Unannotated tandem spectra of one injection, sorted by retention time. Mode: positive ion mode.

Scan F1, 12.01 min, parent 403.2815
# High (>50%)
403.2809
# Mid (15-50%)
273.1429, 337.1986, 401.3036
# Low (<15%)
107.0833, 122.1040, 125.0339, 133.0673, 135.0394, 135.1226, 151.1398, 163.1174, 163.1530, 169.0190, 171.1382, 181.0779, 188.8606, 189.1281, 200.1028, 204.0871, 222.1468, 232.9954, 255.1346, 263.1685, 319.9701, 343.2670, 359.3121, 367.2017

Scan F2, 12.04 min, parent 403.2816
# High (>50%)
403.2837
# Mid (15-50%)
133.0640, 141.0918, 155.0503, 202.1213, 274.1523, 319.1964, 371.2488
# Low (<15%)
107.0854, 133.0993, 134.0665, 149.0893, 177.1621, 191.0112, 200.0383, 206.0285, 219.0585, 233.1500, 245.1876, 252.1259, 271.0661, 307.0472, 338.1965, 347.9900, 356.2523, 362.2346, 365.1763, 401.2533

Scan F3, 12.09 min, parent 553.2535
# High (>50%)
553.2529
# Low (<15%)
93.0710, 102.0689, 107.0831, 119.0851, 131.0721, 135.0993, 159.0280, 159.0455, 175.1541, 199.1084, 221.1318, 232.8825, 238.1752, 240.0933, 289.1792, 319.1880, 325.2143, 337.2753, 340.1874, 360.2053, 387.3163, 419.1750, 421.1838, 474.1224, 491.3245, 495.2935, 525.3124

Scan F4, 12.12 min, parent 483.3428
# High (>50%)
483.3437
# Mid (15-50%)
150.0942, 242.9229, 335.2548, 465.3368, 466.3375, 481.3646
# Low (<15%)
85.9599, 115.0527, 173.1314, 178.9921, 184.1156, 189.0025, 193.0133, 197.1583, 203.0999, 236.9467, 249.0332, 268.9451, 278.9619, 321.2884, 334.0706, 334.3541, 339.1727, 339.8063, 367.3556, 371.2404, 421.2410

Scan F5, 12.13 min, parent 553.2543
# High (>50%)
553.2543
# Mid (15-50%)
58.9689, 212.1560, 238.1600, 551.2734, 551.3720
# Low (<15%)
119.0873, 124.1264, 135.1202, 139.9336, 141.1708, 145.9674, 147.0380, 168.8018, 187.1394, 202.0164, 217.1211, 233.1951, 252.8432, 270.2384, 300.9126, 301.1885, 302.1207, 307.2000, 364.2306, 427.4485, 452.3606, 535.4052

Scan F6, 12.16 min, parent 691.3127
# High (>50%)
691.3148
# Mid (15-50%)
327.2248, 374.2065, 375.2070, 387.2060
# Low (<15%)
201.0343, 231.0509, 242.8578, 256.2936, 278.1010, 279.2226, 295.0690, 319.1418, 323.1170, 325.2199, 332.1839, 335.1540, 337.1664, 337.2259, 349.1880, 356.1236, 357.1484, 373.1972, 375.2776, 377.2622, 504.2340, 605.9348, 689.4396

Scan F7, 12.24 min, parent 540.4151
# High (>50%)
142.0258
# Mid (15-50%)
155.0131, 510.3031, 538.2974
# Low (<15%)
101.0414, 103.0452, 147.1155, 148.1223, 165.1649, 185.1367, 201.1614, 208.0562, 210.7975, 211.1706, 214.1426, 231.1660, 319.2466, 325.1572, 355.2130, 358.9165, 379.0483, 380.0164, 397.3806, 403.2104, 455.1470, 498.3155, 507.0102, 523.2648

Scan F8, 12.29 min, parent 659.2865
# High (>50%)
659.2858
# Low (<15%)
147.1205, 161.1104, 198.1756, 201.1247, 207.0338, 229.9345, 243.1833, 253.1215, 263.0687, 274.1212, 287.0055, 287.1974, 291.1421, 318.1662, 327.2329, 335.2549, 344.1881, 349.3072, 356.1876, 373.1886, 534.4269, 550.9067, 572.2919, 583.2476, 639.0463, 639.3116, 641.4504

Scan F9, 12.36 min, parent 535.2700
# High (>50%)
535.2679
# Low (<15%)
151.0981, 169.0137, 183.0311, 209.0799, 230.8698, 242.9261, 254.9203, 268.9414, 282.9599, 283.1836, 283.2563, 286.9568, 311.2197, 312.1578, 323.0026, 339.0238, 353.0424, 391.0512, 393.0586, 413.1073, 431.0981, 448.2580, 463.2924, 464.2899, 476.2522, 507.2735, 521.2676

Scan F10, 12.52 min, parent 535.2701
# High (>50%)
535.2697
# Low (<15%)
310.9875, 311.2192, 312.1599, 420.2277, 434.2415, 435.2500, 436.2615, 437.2686, 447.2189, 448.2137, 449.2348, 461.2361, 462.2418, 463.2539, 463.2878, 464.2625, 477.2603, 506.2294, 507.2729, 508.2581, 509.2882, 510.2902, 519.2435, 520.2435, 521.2406, 522.2534, 533.2491

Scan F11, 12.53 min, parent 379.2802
# High (>50%)
170.9948, 174.9895, 185.0103, 189.0048, 199.0008
# Mid (15-50%)
130.9998, 132.9968, 140.9917, 143.0009, 145.0154, 152.9943, 153.0196, 156.9799, 165.0192, 167.0376, 172.9898, 179.0381, 181.0524, 184.9855, 187.0059, 190.9994, 195.0682, 199.0249, 203.0201, 213.0196, 213.0425, 335.1518, 337.1707

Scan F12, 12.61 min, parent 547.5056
# High (>50%)
165.0907, 376.3910
# Mid (15-50%)
88.8851, 109.0690, 111.0833, 121.1023, 131.0797, 135.1256, 142.0271, 142.0839, 142.1669, 149.0964, 244.1825, 265.2548, 377.3946, 393.2895, 449.3338, 450.3434, 451.3567, 473.0888, 474.3705, 491.2322, 495.9708, 503.2349, 521.2542, 529.5142, 531.4098, 545.3856

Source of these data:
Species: Homo sapiens
Acquired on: maXis
Study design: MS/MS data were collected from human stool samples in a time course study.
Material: stool
Method: maXis instrument, MS/MS
Study: Human Stool Study from Human Stool
